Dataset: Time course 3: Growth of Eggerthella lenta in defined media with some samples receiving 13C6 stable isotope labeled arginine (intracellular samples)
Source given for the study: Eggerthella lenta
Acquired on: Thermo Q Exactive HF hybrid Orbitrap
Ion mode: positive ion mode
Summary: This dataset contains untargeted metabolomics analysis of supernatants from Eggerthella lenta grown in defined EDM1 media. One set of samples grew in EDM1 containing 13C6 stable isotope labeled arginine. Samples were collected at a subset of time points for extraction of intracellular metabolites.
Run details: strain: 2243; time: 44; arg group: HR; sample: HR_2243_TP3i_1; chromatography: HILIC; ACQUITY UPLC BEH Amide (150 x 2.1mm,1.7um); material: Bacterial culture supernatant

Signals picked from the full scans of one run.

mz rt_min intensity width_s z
195.123 9.80 4.4e4 23 -
197.168 9.81 8.4e4 24 -
87.092 9.82 2.5e5 6 -
196.180 9.85 2.5e5 14 -
61.040 9.85 2.0e5 36 -
196.179 9.85 1.8e5 20 -
291.907 9.85 1.4e5 10 -
142.948 9.85 1.2e5 11 -
214.977 9.85 1.1e5 9 -
193.930 9.85 1.0e5 14 -
198.196 9.85 8.9e4 5 -
158.036 9.85 7.3e4 6 -
348.858 9.85 7.0e4 11 -
198.194 9.85 5.5e4 5 -
228.232 9.85 4.9e4 16 -
220.891 9.85 4.5e4 5 -
95.049 9.86 3.8e5 36 -
64.016 9.86 5.4e4 7 -
196.117 9.86 5.2e4 10 -
118.069 9.86 4.5e4 20 -
60.045 9.87 4.0e5 6 -
74.060 9.87 2.1e5 27 -
90.055 9.88 5.7e5 13 -
88.076 9.88 2.3e5 12 -
86.060 9.88 2.0e5 43 -
122.097 9.88 1.1e5 40 -
95.049 9.89 4.2e5 3 -
214.152 9.89 1.7e5 4 -
97.969 9.89 1.5e5 19 -
93.074 9.89 1.1e5 55 -
139.050 9.89 5.9e4 37 -
164.093 9.89 5.5e4 4 -
173.128 9.89 4.3e4 10 -
263.013 9.90 6.2e5 4 -
214.109 9.90 3.5e5 6 -
133.097 9.90 3.1e5 3 -
198.177 9.90 2.6e5 13 -
165.097 9.90 2.5e5 4 -
244.041 9.90 2.3e5 3 -
180.136 9.90 2.1e5 3 -
137.111 9.90 2.1e5 3 -
110.071 9.90 1.7e5 3 -
120.084 9.90 1.6e5 3 -
60.257 9.90 1.4e5 3 -
213.207 9.90 1.1e5 9 -
122.081 9.90 1.1e5 4 -
214.057 9.90 1.1e5 3 -
214.126 9.90 9.2e4 4 -
481.056 9.90 8.6e4 3 -
294.951 9.90 8.2e4 3 -
214.132 9.90 7.3e4 10 -
106.050 9.90 7.0e4 9 -
213.974 9.90 5.3e4 11 -
157.061 9.90 5.2e4 5 -
159.027 9.90 4.6e4 15 -
114.091 9.91 3.9e5 59 -
214.067 9.91 3.8e5 6 -
214.116 9.91 2.0e5 8 -
60.258 9.91 1.2e5 3 -
196.184 9.91 8.7e4 18 -
214.205 9.91 6.6e4 27 -
265.009 9.91 6.6e4 3 -
157.084 9.91 5.3e4 14 -
196.188 9.91 5.2e4 18 -
122.027 9.91 4.5e4 3 -
176.103 9.91 4.4e4 3 -
119.086 9.92 7.0e4 6 -
136.022 9.92 6.3e4 8 -
213.975 9.93 5.3e4 19 -
105.045 9.94 2.0e5 59 -
214.973 9.94 1.3e5 10 -
114.055 9.94 1.2e5 14 -
137.983 9.94 8.6e4 2 -
204.086 9.94 8.5e4 2 -
132.104 9.94 7.4e4 10 -
234.948 9.94 7.1e4 8 -
206.067 9.94 5.5e4 33 -
214.071 9.95 3.9e5 5 -
214.112 9.95 3.0e5 16 -
97.969 9.95 1.6e5 7 -
158.019 9.95 6.0e4 15 -
214.211 9.95 5.2e4 34 -
133.028 9.95 4.9e4 2 -
220.171 9.95 4.4e4 42 -
61.040 9.96 1.8e5 5 -
142.939 9.96 8.1e4 6 -
215.151 9.96 4.5e4 41 -
60.045 9.97 3.6e5 6 -
106.050 9.97 5.8e4 3 -
214.143 9.98 1.2e5 3 -
215.105 9.98 1.1e5 8 -
196.156 9.98 8.5e4 6 -
198.196 9.98 6.6e4 8 -
70.065 10.00 2.5e5 12 -
74.060 10.00 1.9e5 7 -
196.180 10.00 1.7e5 10 -
291.898 10.00 4.5e4 10 -
200.164 10.00 4.2e4 30 -
78.042 10.01 6.8e4 14 -
60.045 10.03 3.5e5 6 -
